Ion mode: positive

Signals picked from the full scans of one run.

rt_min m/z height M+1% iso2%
2.08 547.224 1.1e4 44 -
2.08 558.216 8.1e3 45 -
2.08 194.152 4.8e3 - -
2.08 525.242 4.7e3 55 -
2.08 363.151 3.1e3 - -
2.08 597.697 2.8e3 - -
2.08 589.715 2.3e3 59 -
2.08 600.701 2.2e3 - -
2.08 290.163 2.7e3 - -
2.08 360.202 2.3e3 - -
2.08 256.954 2.1e3 - -
2.09 236.073 6.7e3 - -
2.09 597.268 2.1e3 - -
2.09 422.687 2.4e3 62 -
2.10 403.717 1.1e4 46 -
2.10 348.194 8.5e3 - -
2.10 302.198 2.1e3 - -
2.10 521.288 6.2e3 50 -
2.10 239.966 5.1e3 - -
2.10 360.511 3.5e3 71 -
2.11 650.250 7.1e3 29 -
2.11 363.576 5.8e3 30 -
2.11 194.156 4.6e3 - -
2.11 495.255 4.3e3 - -
2.11 566.293 4.2e3 - -
2.11 672.232 3.8e3 29 -
2.11 554.261 3.3e3 53 -
2.11 688.197 3.2e3 42 -
2.11 364.682 3.2e3 39 -
2.11 383.026 2.8e3 - -
2.11 438.232 2.2e3 - -
2.11 289.926 2.1e3 - -
2.11 540.263 2.1e3 - -
2.11 302.621 6.0e3 31 -
2.11 336.614 3.6e3 - -
2.11 274.965 2.9e3 - -
2.11 499.938 2.3e3 91 -
2.11 355.586 2.2e3 - -
2.12 375.458 4.0e3 - -
2.12 375.709 2.3e3 - -
2.13 195.962 2.8e3 - -
2.13 453.556 3.4e3 77 -
2.13 377.151 2.3e3 - -
2.14 592.500 4.5e3 - -
2.14 384.114 3.0e3 - -
2.14 271.920 2.4e3 - -
2.14 216.089 2.0e3 - -
2.15 397.219 6.0e3 61 -
2.15 493.919 3.4e3 125 -
2.15 89.507 2.9e3 - -
2.15 740.624 2.2e3 - -
2.15 575.302 2.1e3 - -
2.15 409.144 8.0e3 - -
2.15 592.699 5.7e3 - -
2.15 592.899 5.1e3 - -
2.15 247.128 3.8e3 - -
2.15 423.142 3.4e3 75 -
2.15 273.102 2.9e3 - -
2.15 779.334 2.8e3 - -
2.15 315.189 2.2e3 49 -
2.16 236.073 6.5e3 - -
2.16 325.666 6.0e3 - -
2.16 194.152 5.2e3 - -
2.16 494.422 2.9e3 - -
2.16 593.098 2.7e3 - -
2.17 145.002 2.7e3 - -
2.17 506.460 9.0e3 - -
2.17 506.258 6.3e3 - -
2.17 257.975 5.9e3 - -
2.17 70.012 4.9e3 - -
2.17 632.571 3.5e3 113 -
2.17 506.860 3.5e3 - -
2.17 422.051 2.5e3 92 -
2.17 460.234 2.3e3 41 -
2.18 506.663 6.0e3 - -
2.18 455.232 4.6e3 71 -
2.18 547.218 4.5e3 54 -
2.18 632.826 4.1e3 63 -
2.18 422.217 3.6e3 - -
2.18 305.519 3.0e3 52 -
2.18 539.228 2.6e3 55 -
2.18 353.532 2.5e3 73 -
2.18 457.771 2.1e3 - -
2.18 528.240 7.3e3 52 -
2.18 365.146 6.1e3 45 -
2.18 118.122 6.1e3 - -
2.18 541.905 3.2e3 - -
2.19 239.966 5.6e3 - -
2.19 272.169 5.1e3 - -
2.19 463.581 4.6e3 60 -
2.19 451.754 4.4e3 - -
2.19 542.105 3.2e3 - -
2.19 451.589 3.1e3 124 -
2.19 497.208 2.9e3 - -
2.19 326.164 2.5e3 57 -
2.19 419.217 3.2e3 63 -
2.19 497.745 3.1e3 94 -
2.19 380.634 2.9e3 36 -
2.19 271.916 2.5e3 - -
2.19 171.993 2.4e3 - -
2.19 403.715 2.4e3 64 -
2.19 326.169 2.3e3 63 -
2.19 541.706 2.2e3 - -
2.20 505.006 3.5e3 - -
2.20 236.999 3.3e3 - -
2.20 220.023 3.2e3 - -
2.20 201.043 9.5e3 - -
2.20 331.506 8.9e3 58 -
2.20 331.839 4.7e3 - -
2.20 98.535 4.4e3 - -
2.20 535.758 3.8e3 - -
2.20 496.756 3.6e3 - -
2.20 504.756 3.2e3 53 -
2.20 416.151 2.5e3 - -
2.20 107.540 2.5e3 - -
2.20 169.976 2.2e3 - -
2.20 336.626 2.1e3 - -
2.21 456.902 7.3e3 70 -
2.21 423.576 2.3e3 72 -
2.21 73.531 2.1e3 - -
2.21 405.131 2.3e3 - -
2.22 297.165 6.7e3 39 -
2.22 386.704 4.1e3 43 -
2.22 486.638 2.1e3 - -
2.22 297.169 7.7e3 34 -
2.22 254.138 4.2e3 - -
2.22 195.063 2.8e3 - -
2.22 247.128 2.7e3 - -
2.23 517.259 6.8e3 - -
2.23 380.464 3.3e3 - -
2.23 330.195 2.9e3 - -
2.23 441.693 1.2e4 52 -
2.23 430.917 1.0e4 - -
2.23 384.184 5.6e3 36 -
2.23 517.265 5.6e3 - -
2.23 329.944 4.1e3 - -
2.23 729.415 3.1e3 - -
2.23 398.867 2.3e3 - -
2.23 292.763 2.1e3 - -
2.24 294.795 3.9e3 52 -
2.24 860.399 3.5e3 39 -
2.24 400.233 3.1e3 - -
2.24 400.484 2.5e3 - -
2.24 492.162 2.4e3 49 -
2.24 256.456 2.2e3 - -
2.24 320.392 2.2e3 - -
2.24 427.544 9.7e3 67 -
2.24 664.246 6.3e3 52 -
2.24 618.751 5.5e3 61 -
2.24 661.240 5.1e3 61 -
2.24 640.811 3.1e3 59 -
2.24 629.747 2.9e3 - -
2.24 600.273 2.8e3 - -
2.24 613.772 2.6e3 69 -
2.24 392.862 2.6e3 - -
2.24 460.665 2.1e3 - -
2.25 607.760 8.9e3 57 -
2.25 165.044 5.1e3 - -
2.25 304.384 2.5e3 - -
2.25 435.048 2.2e3 - -
2.25 73.533 2.1e3 - -
2.25 403.482 2.0e3 - -
2.26 241.976 2.4e3 - -
2.26 480.258 2.3e3 - -
2.26 512.914 5.3e3 76 -
2.26 301.076 2.9e3 - -
2.26 393.235 2.6e3 - -
2.26 394.428 2.1e3 - -
2.26 404.213 2.1e3 - -
2.27 573.797 5.7e3 52 -
2.27 586.341 4.4e3 70 -
2.27 229.152 4.4e3 - -
2.27 136.061 4.4e3 - -
2.27 320.078 4.2e3 - -
2.27 256.954 2.1e3 - -
2.27 213.114 2.0e3 - -
2.27 362.411 6.4e3 - -
2.27 704.838 5.7e3 70 -
2.27 482.879 5.1e3 77 -
2.27 328.669 4.2e3 - -
2.27 484.883 3.8e3 67 -
2.27 373.723 2.9e3 - -
2.27 395.515 2.4e3 60 -
2.27 435.772 2.2e3 - -
2.27 390.889 2.1e3 - -
2.28 715.833 7.7e3 69 -
2.28 418.267 5.5e3 - -
2.28 432.716 5.4e3 47 -
2.28 726.822 4.3e3 64 -
2.28 362.662 4.3e3 27 -
2.28 169.046 4.2e3 - -
2.28 434.903 3.8e3 - -
2.28 255.010 2.3e3 - -
2.28 216.089 2.2e3 - -
2.28 301.463 2.0e3 - -
2.28 218.974 4.2e3 - -
2.28 326.429 3.8e3 - -
2.28 326.680 2.7e3 - -
2.28 181.071 2.4e3 - -
2.29 139.018 9.0e3 - -
